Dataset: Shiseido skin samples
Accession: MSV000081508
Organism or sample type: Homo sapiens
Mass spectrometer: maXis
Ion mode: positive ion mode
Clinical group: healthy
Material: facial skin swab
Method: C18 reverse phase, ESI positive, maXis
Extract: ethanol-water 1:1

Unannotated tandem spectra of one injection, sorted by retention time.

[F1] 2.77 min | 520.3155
# high (>25%)
503.309	504.308
# mid (5-25%)
131.085	133.085	150.972	177.110	217.084	222.014	303.891	307.853	350.857	384.946	386.881	397.239	399.971	433.882	454.937	498.983	507.498	508.006	510.033	516.494
# low (<5%)
248.159	263.928	267.164	281.189	321.932	350.966	358.950	368.875	389.131	453.954	460.273	470.074	501.185	505.299

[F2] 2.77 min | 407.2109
# high (>25%)
106.058	156.076	158.128	167.068	175.075	195.906	198.064	229.123	234.072	236.103	248.938	263.078	280.855	310.914	327.862	338.226	338.907	350.873	352.872	359.065	359.104	368.876	369.374	372.885	384.858	388.878	390.897	404.911
# mid (5-25%)
393.701

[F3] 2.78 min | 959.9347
# high (>25%)
317.178	343.044	351.137	409.331	414.070	438.064	441.925	455.099	490.991	549.357	565.273	578.703	599.840	601.670	632.473	661.689	663.241	738.720	758.395	765.670	781.755	794.901	798.663	816.255	831.123	873.734	885.973	924.032	948.412	949.170	957.994
# mid (5-25%)
456.995	624.091	658.298	757.580	946.832

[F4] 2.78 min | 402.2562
# high (>25%)
103.075	385.241	386.245
# mid (5-25%)
147.103	163.074	177.111	270.881	279.185	285.931	286.302	293.119	294.830	313.832	357.230	400.221
# low (<5%)
233.073	286.332

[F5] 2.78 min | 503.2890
# high (>25%)
89.057	133.084	177.112
# mid (5-25%)
131.068	175.102	196.972	218.084	219.125	221.136	229.075	237.129	239.149	265.163	266.171	280.125	283.171	285.823	303.886	309.211	327.210	342.898	350.878	351.015	354.077	367.165	374.884	375.878	383.159	391.144	397.350	415.245	416.270	431.302	467.186	486.159	486.288

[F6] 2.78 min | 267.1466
# high (>25%)
105.070	168.108	215.022	221.115	226.036	248.082	248.898	248.947	248.996	249.116	249.955	250.940	260.036
# mid (5-25%)
194.902

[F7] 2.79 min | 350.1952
# high (>25%)
195.868	202.106	350.194
# mid (5-25%)
216.118	217.121	227.139	243.146	279.095	279.919	292.910	296.912	314.931	321.142	322.048	330.162	333.164	347.170	348.176

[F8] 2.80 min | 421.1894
# high (>25%)
165.047	180.082	205.045	258.951	265.051	284.840	312.840	317.203	336.659	357.001	361.008	363.187	367.220	384.843	385.160	390.101	396.176	400.865	401.271	401.860	419.122	419.223
# mid (5-25%)
387.228

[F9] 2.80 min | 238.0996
# high (>25%)
120.081	166.083	192.098
# mid (5-25%)
133.081	197.013	207.055

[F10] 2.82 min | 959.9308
# high (>25%)
312.869	374.937	409.134	453.332	504.194	506.710	515.921	516.170	545.943	584.801	615.144	677.993	681.213	702.848	731.673	746.235	751.205	760.582	778.692	783.272	787.203	791.540	796.755	808.191	817.908	858.298	866.964	952.495	958.003
# mid (5-25%)
371.450

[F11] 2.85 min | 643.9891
# high (>25%)
102.054	133.087	181.049	217.119	233.165	338.880	349.061	358.152	413.254	428.393	444.476	459.333	516.149	536.069	536.750	537.399	557.048	564.917	569.423	575.208	584.735	627.175	635.444	641.386
# mid (5-25%)
286.904	287.089	576.209

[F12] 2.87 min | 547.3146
# high (>25%)
89.065	91.064	133.083	177.133	195.123	221.140	240.149	247.930	249.107	265.158	265.209	299.052	309.065	325.098	350.032	351.055	366.057	371.224	376.833	396.000	415.250	428.049	448.828	451.110	459.277	466.949	494.140	504.304	504.508	506.125	508.973	519.131	525.993	531.510	544.167	545.199

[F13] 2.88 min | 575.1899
# high (>25%)
130.163	158.090	181.048	184.040	249.109	251.126	287.050	288.033	289.094	298.056	308.131	323.059	328.996	337.893	344.132	352.105	357.161	365.067	393.306	395.446	397.077	399.057	402.218	415.124	426.105	449.009	480.146	505.121	505.423	511.095	528.821	537.698	539.123	555.153	570.946	572.329

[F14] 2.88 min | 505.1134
# high (>25%)
149.135	181.051	182.053	219.103	277.032	306.999	329.894	395.488	411.057	428.852	443.168	488.822	495.167	502.784	503.363
# mid (5-25%)
278.108	332.855	377.060	377.158	444.100	447.130	449.244	488.996	489.205	490.101

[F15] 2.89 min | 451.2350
# high (>25%)
151.037	192.037	228.128	235.133	237.042	249.112	251.097	261.133	266.137	283.144	321.238	339.286	374.326	380.838	389.143	390.971	396.017	398.854	404.158	416.159	431.101	432.672	432.879	433.160	449.146	449.192	449.236	449.266
# mid (5-25%)
184.072	227.790	231.083	433.131	436.228	448.126

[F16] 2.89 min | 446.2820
# high (>25%)
103.076	104.040	209.104	242.961	307.143	316.956	393.865	394.862	397.740	398.111	425.834	431.160	444.168
# mid (5-25%)
115.042	183.944	208.987	217.082	221.137	291.038	325.044	326.088	355.106	375.242	399.235	410.870	429.258	430.283	439.158	443.157
# low (<5%)
375.368

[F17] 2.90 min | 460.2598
# high (>25%)
177.111	440.298	443.172	443.245	444.250
# mid (5-25%)
85.065	103.036	103.073	133.084	147.112	147.145	170.981	188.080	191.092	191.120	216.077	225.104	235.118	275.137	279.138	300.816	308.076	329.084	342.040	359.077	377.946	382.940	392.839	400.954	407.906	414.834	416.839	417.672	445.840	445.876	458.684

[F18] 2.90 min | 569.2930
# high (>25%)
161.061	173.096	194.060	203.143	219.099	249.111	261.162	285.126	291.038	331.127	353.141	367.139	368.314	382.082	416.128	425.250	428.299	439.897	469.176	472.241	493.075	497.461	510.377	535.168	551.347	551.924	567.104	567.261
# mid (5-25%)
127.144	382.378	385.237	428.903	480.573	507.515	508.340

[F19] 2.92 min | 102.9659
# high (>25%)
79.017	84.957	88.021	102.969

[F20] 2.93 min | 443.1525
# high (>25%)
123.114	159.060	197.148	253.020	310.856	315.380	323.038	333.093	358.013	369.124	391.854	395.139	405.283	424.108	424.862	431.849	441.223
# mid (5-25%)
125.011	343.177	406.333

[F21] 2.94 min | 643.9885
# high (>25%)
139.073	165.060	181.047	194.932	196.969	197.128	235.140	264.882	269.103	295.089	305.138	334.159	428.844	437.152	445.286	475.275	496.744	504.102	507.810	509.843	566.924	579.767	588.107	598.147	626.716	641.287
# mid (5-25%)
439.876	549.552	582.813	601.360	605.398

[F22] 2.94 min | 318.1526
# high (>25%)
143.064	161.138	168.856	173.003	215.893	248.093	270.200	283.157	295.918	299.889	301.218	307.137	314.846
# mid (5-25%)
185.055

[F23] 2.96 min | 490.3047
# high (>25%)
473.297
# mid (5-25%)
89.057	103.073	133.085	147.100	177.112	221.139	265.160	429.277	441.725	474.298
# low (<5%)
88.044	134.089	162.123	166.119	191.132	202.106	207.053	209.134	216.114	228.116	239.146	249.142	253.159	283.185	299.175	309.187	323.200	338.877	342.221	384.171	385.243	434.062	434.866	441.964	452.896

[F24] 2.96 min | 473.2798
# high (>25%)
103.074	133.086	147.101	177.111	191.127
# mid (5-25%)
89.087	107.069	111.056	148.107	157.082	178.114	221.135	239.149	297.063	311.205	327.205	328.196	334.125	338.807	341.225	342.212	352.873	353.124	355.231	372.160	388.886	403.961	409.057	413.169	429.270	429.309	432.889	435.147	453.196	455.237	455.283

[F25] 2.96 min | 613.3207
# high (>25%)
267.156	357.088	360.239	367.177	371.854	394.841	400.160	405.292	406.908	423.807	428.019	444.409	467.979	499.818	511.167	514.755	527.135	527.264	537.190	542.012	546.888	562.783	565.110	566.106	570.781	586.377	599.797	609.383	609.543	611.297
# mid (5-25%)
209.045

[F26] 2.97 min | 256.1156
# high (>25%)
97.063	125.095	168.063	199.132	200.937	207.055	215.900	218.012	218.948	219.218	233.070	234.109	236.939	251.093	252.965
# mid (5-25%)
161.061	223.103

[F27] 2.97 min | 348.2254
# high (>25%)
221.922	229.144	294.240	313.943	331.084
# mid (5-25%)
133.086	138.065	151.036	157.084	202.102	227.094	228.028	228.127	229.074	230.141	230.928	231.171	233.995	251.107	260.905	262.064	312.927	328.177	331.999	346.399
# low (<5%)
137.052

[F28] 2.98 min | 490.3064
# high (>25%)
103.073	133.086	147.101	191.131	195.148	202.113	237.137	253.164	266.151	267.854	269.880	291.171	297.846	298.122	331.214	333.087	341.890	345.109	357.204	385.244	385.289	435.228	460.738	473.295	474.303	475.303	488.329
# mid (5-25%)
89.057	165.111	350.894	359.249	368.876	393.191	438.865	473.732	488.232

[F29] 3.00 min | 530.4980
# high (>25%)
156.995	166.156	181.058	199.058	200.060	263.005	295.118	323.035	326.870	343.094	346.381	349.354	351.216	364.837	366.079	372.886	395.482	398.857	410.838	413.936	424.952	429.842	439.114	447.076	474.206	490.827	506.820	510.741	516.522	519.498	520.032
# mid (5-25%)
187.851	234.818	528.527	528.772

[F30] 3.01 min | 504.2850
# high (>25%)
103.036	103.073	133.081	138.023	177.051	229.020	266.165	294.900	343.807	351.098	353.137	355.910	360.924	361.166	394.838	411.943	418.829	428.851	429.127	442.310	442.914	468.105	468.843	469.806	482.890	487.275	487.310	488.233	489.281	498.773
# mid (5-25%)
177.113	271.049	359.241	404.678	440.868	488.273

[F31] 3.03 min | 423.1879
# high (>25%)
163.072	167.070	233.114	355.164
# mid (5-25%)
107.045	133.060	151.079	167.106	168.071	181.081	189.130	193.083	201.088	219.101	231.034	234.135	237.119	239.122	240.153	289.916	296.136	298.919	305.146	307.080	310.845	323.123	329.882	358.152	387.180	388.200	390.110	399.244	405.187	406.198	407.217	408.812

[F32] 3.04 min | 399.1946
# high (>25%)
195.093	233.111	241.951	252.962	290.900	304.117	309.053	323.026	332.861	336.078	371.912	373.241	379.860	383.019	396.214	397.224

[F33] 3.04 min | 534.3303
# high (>25%)
103.074	133.084	517.319	518.321
# mid (5-25%)
147.099	177.108	191.129	235.151	519.332
# low (<5%)
89.058	104.080	104.906	211.121	213.918	219.017	239.151	279.178	281.155	297.197	327.208	329.075	341.224	352.131	371.229	376.079	411.834	415.249	419.835	435.435	456.685	458.824	473.300	508.519	511.015	517.396	532.277

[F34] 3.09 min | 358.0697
# high (>25%)
110.974	161.061	178.057	205.087	216.124	255.009	265.175	267.071	273.164	279.101	283.852	301.061	302.868	310.086	319.090	328.101	330.882	339.045	355.884
# mid (5-25%)
133.094	166.155	202.952	206.093	250.154	259.039	260.004	263.082	265.105	276.994	327.874	338.910

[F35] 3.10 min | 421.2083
# high (>25%)
89.058	193.095	202.103	205.088	216.078	217.083	223.099	225.105	236.104	264.080	300.126	315.094	323.093	330.111	332.847	340.137	350.189	352.341	359.177	366.133	377.111	383.135	384.151	385.980	387.189	393.204	401.034	401.165	405.145	405.204	406.240	411.028	413.884	418.981	419.208	419.276

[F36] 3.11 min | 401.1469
# high (>25%)
89.061	101.057	133.084	162.130	167.072	177.110	181.044	210.056	229.092	245.070	253.087	265.090	277.122	279.104	285.128	293.198	308.809	316.865	318.700	320.072	360.872	371.141	371.227	380.386	383.107	383.142	383.265
# mid (5-25%)
321.099	337.101	354.106

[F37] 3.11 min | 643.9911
# high (>25%)
237.112	277.086	297.112	299.156	301.057	306.995	348.238	359.867	361.157	381.048	428.100	446.178	473.176	502.600	505.530	508.540	518.800	545.248	556.258	591.310	598.058	599.305	606.732	609.856	624.372	625.309	628.927	641.188	641.318
# mid (5-25%)
92.009	296.010	364.074	379.109	537.855

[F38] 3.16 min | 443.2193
# high (>25%)
133.082	166.171	173.075	179.106	185.114	206.960	219.057	226.099	264.126	309.802	330.666	335.921	336.183	339.170	365.104	378.062	385.338	393.205	394.115	404.885	405.212	406.237	418.124	424.205	424.233	432.072	432.246	437.238	440.221	441.054	441.238	441.297

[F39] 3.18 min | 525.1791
# high (>25%)
181.048	343.093
# mid (5-25%)
133.065	165.085	182.055	186.119	210.067	222.008	231.157	235.898	251.087	321.121	333.019	338.958	339.073	343.131	347.065	368.879	372.084	377.970	386.853	397.886	413.793	433.028	440.188	450.853	456.999	470.237	478.794	479.555	487.157	492.148	504.125	507.312	523.269	523.298

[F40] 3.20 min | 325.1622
# high (>25%)
97.067	125.093	171.117	181.050	195.114	207.065	209.066	247.171	250.932	272.947	300.920	307.245	323.140	323.185
